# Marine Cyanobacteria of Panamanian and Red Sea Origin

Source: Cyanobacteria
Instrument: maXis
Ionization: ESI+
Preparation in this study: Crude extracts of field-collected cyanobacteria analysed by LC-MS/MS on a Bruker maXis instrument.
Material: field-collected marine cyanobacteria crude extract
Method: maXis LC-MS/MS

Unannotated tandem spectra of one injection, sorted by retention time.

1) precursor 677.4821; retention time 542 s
strong (>30%): 677.480
medium (5-30%): 184.069 237.222 246.107 337.106 345.244 365.128 388.262 458.208 675.375
weak (<5%): 163.117 333.167 338.105 365.266 380.273 442.285 564.936 674.405

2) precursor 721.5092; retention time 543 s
strong (>30%): 721.506
medium (5-30%): 89.868 115.089 158.042 184.071 245.107 253.165 351.231 371.260 378.334 396.211 401.295 420.760 450.813 451.320 538.465 581.482 595.492

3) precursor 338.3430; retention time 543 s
strong (>30%): 100.073 321.313 338.342
medium (5-30%): 86.995 99.118 128.107 179.185 224.122 225.134 235.241 240.227 292.279 319.273 319.296 321.274 328.875 336.258 336.325

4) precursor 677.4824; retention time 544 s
strong (>30%): 677.480
medium (5-30%): 135.131 184.075 211.145 333.272 345.239 378.332 379.328 440.327
weak (<5%): 237.222 325.270 337.102 346.239 357.273 370.185 387.242 674.324 675.442

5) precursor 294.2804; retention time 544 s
strong (>30%): 237.221 294.279
medium (5-30%): 107.085 108.081 125.094 238.223 292.257
weak (<5%): 111.080 123.114 126.092 158.107

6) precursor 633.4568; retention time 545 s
strong (>30%): 633.452
medium (5-30%): 184.071 311.249 319.167 333.270 337.101 345.239 365.134 370.128 397.274 398.279 399.243 495.446 506.372 514.361 631.440
weak (<5%): 173.135 327.348

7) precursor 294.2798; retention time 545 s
strong (>30%): 237.222 294.279
medium (5-30%): 94.072 95.075 97.065 108.081 126.094 238.226 292.239
weak (<5%): 111.120 138.089 168.913 209.154 221.280 260.209 269.191 274.711 287.164

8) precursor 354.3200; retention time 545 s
strong (>30%): 338.342
medium (5-30%): 135.117 195.171 313.287 314.291 321.318 331.299 332.305 333.314 339.343 354.319
weak (<5%): 140.147 296.305 303.304 322.317

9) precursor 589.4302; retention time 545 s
strong (>30%): 589.428
medium (5-30%): 104.111 166.064 166.126 184.074 193.093 231.096 237.226 238.228 271.097 312.272 337.102 337.301 347.037 351.247 353.259 355.150 411.366

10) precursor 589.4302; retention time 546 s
strong (>30%): 589.425
medium (5-30%): 123.087 184.074 289.205 311.257 337.105 338.104 353.272 354.267 411.358
weak (<5%): 124.082 315.288 351.198 412.379 422.340 434.313 586.384 587.318

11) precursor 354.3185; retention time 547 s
strong (>30%): 338.340
medium (5-30%): 100.076 114.090 156.140 237.224 303.307 313.295 321.315 322.240 331.303 339.346 352.319 354.317
weak (<5%): 107.086 131.091 135.117 322.311 332.305

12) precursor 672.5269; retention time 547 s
strong (>30%): 166.926 179.110 184.071 244.118 254.137 267.121 279.176 333.167 337.273 338.105 345.238 346.244 353.289 390.313 405.144 655.506 669.424 672.530

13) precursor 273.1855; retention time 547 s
strong (>30%): 273.185
medium (5-30%): 149.060 188.082 189.089 201.092
weak (<5%): 128.062 133.101 159.115 173.132 174.061 175.072 177.093 187.071 189.166 202.097 258.848 271.145 271.192

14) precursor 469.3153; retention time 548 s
strong (>30%): 237.221 469.313
medium (5-30%): 57.909 166.950 202.069 231.164 245.114 247.137 259.201 261.215 273.108 292.269 320.298 350.177 350.768 467.272 467.315
weak (<5%): 251.227

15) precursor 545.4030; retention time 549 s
strong (>30%): 545.402
medium (5-30%): 119.084 305.257 311.253 312.206 543.409
weak (<5%): 210.207 213.141 251.236 259.199 263.242 283.205 285.217 335.294 407.325 422.287 543.834

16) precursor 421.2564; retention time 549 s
strong (>30%): 421.256
medium (5-30%): 133.973 135.048 163.105 166.167 180.101 184.072 193.199 237.152 250.093 278.237 305.154 321.272 351.199 365.269 403.358 418.305 419.233

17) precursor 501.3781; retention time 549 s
strong (>30%): 501.374
medium (5-30%): 249.223 251.235 252.238 263.234
weak (<5%): 125.095 146.189 179.035 223.207 245.226 267.233 347.278 365.147

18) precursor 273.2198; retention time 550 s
strong (>30%): 271.190 273.221
medium (5-30%): 97.057 121.067 131.086 133.103 157.101 175.074 188.084 201.164 217.082 219.178 231.171 233.181 255.073 258.194 271.139 271.281

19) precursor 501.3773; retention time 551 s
strong (>30%): 251.237 501.375
medium (5-30%): 125.092 237.225 249.223 252.237 267.231 273.216
weak (<5%): 253.234 263.241 264.234 265.247 283.135 297.229 312.058 483.283 499.304

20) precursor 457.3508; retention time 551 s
strong (>30%): 243.231 457.348
medium (5-30%): 110.865 127.148 139.146 204.127 209.192 237.224 244.242 251.237 273.105 325.239 455.323
weak (<5%): 223.093 223.246 246.025 442.313 454.239

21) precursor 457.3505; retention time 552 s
strong (>30%): 457.349
medium (5-30%): 209.153 209.189 223.088 243.232 251.236 267.234
weak (<5%): 111.081 156.026 197.144 197.230 211.075 253.124 297.186 339.246 373.245 423.371 455.819

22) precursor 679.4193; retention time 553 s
strong (>30%): 679.417
medium (5-30%): 156.023 184.073 235.150 333.169 335.298 365.138 399.256 428.247 429.259 538.406 677.465
weak (<5%): 267.123 337.108 367.262 371.224 417.763 538.821

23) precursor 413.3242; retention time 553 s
strong (>30%): 413.323
medium (5-30%): 153.053 171.067 184.072 224.120 227.128 411.252 411.306
weak (<5%): 211.102 285.220 316.193 336.249 339.256 367.283 373.224 393.305 396.261

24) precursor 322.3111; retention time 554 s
strong (>30%): 322.310
medium (5-30%): 93.065 108.079 123.079 154.126 189.162 191.186 193.151 227.090 263.233 276.264 277.167 280.260 290.283 303.310 305.279 320.265 320.294

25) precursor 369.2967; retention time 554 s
strong (>30%): 184.073 369.298
medium (5-30%): 109.106 125.000 137.136 167.144 187.147 236.220 241.048 274.234 329.240 348.328 355.180 360.276 367.133 367.220 367.266 367.346

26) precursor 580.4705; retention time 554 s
strong (>30%): 580.472
medium (5-30%): 104.107 111.087 124.997 135.119 159.119 171.118 184.072 267.234 301.215 311.255 327.215 329.243 333.170 333.235 337.201 445.236 535.257

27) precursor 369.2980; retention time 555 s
strong (>30%): 369.298
medium (5-30%): 125.004 184.072 351.274 360.285
weak (<5%): 106.084 120.066 164.120 268.259 311.289 319.761 335.288 349.315 367.135 367.216 367.264

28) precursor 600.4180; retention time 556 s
strong (>30%): 508.357 600.414
medium (5-30%): 131.087 133.098 143.085 145.099 155.082 156.095 157.101 159.121 170.104 187.109 209.131 225.161 239.142 300.203 349.269 509.368

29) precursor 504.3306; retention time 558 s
strong (>30%): 251.237
medium (5-30%): 181.165 252.240 504.328
weak (<5%): 501.370

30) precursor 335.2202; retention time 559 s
strong (>30%): 335.219
medium (5-30%): 111.121 133.100 149.020 161.094 319.304 333.166 333.240 333.273
weak (<5%): 111.083 127.034 135.116 153.056 159.814 161.057 265.233 274.215 293.244
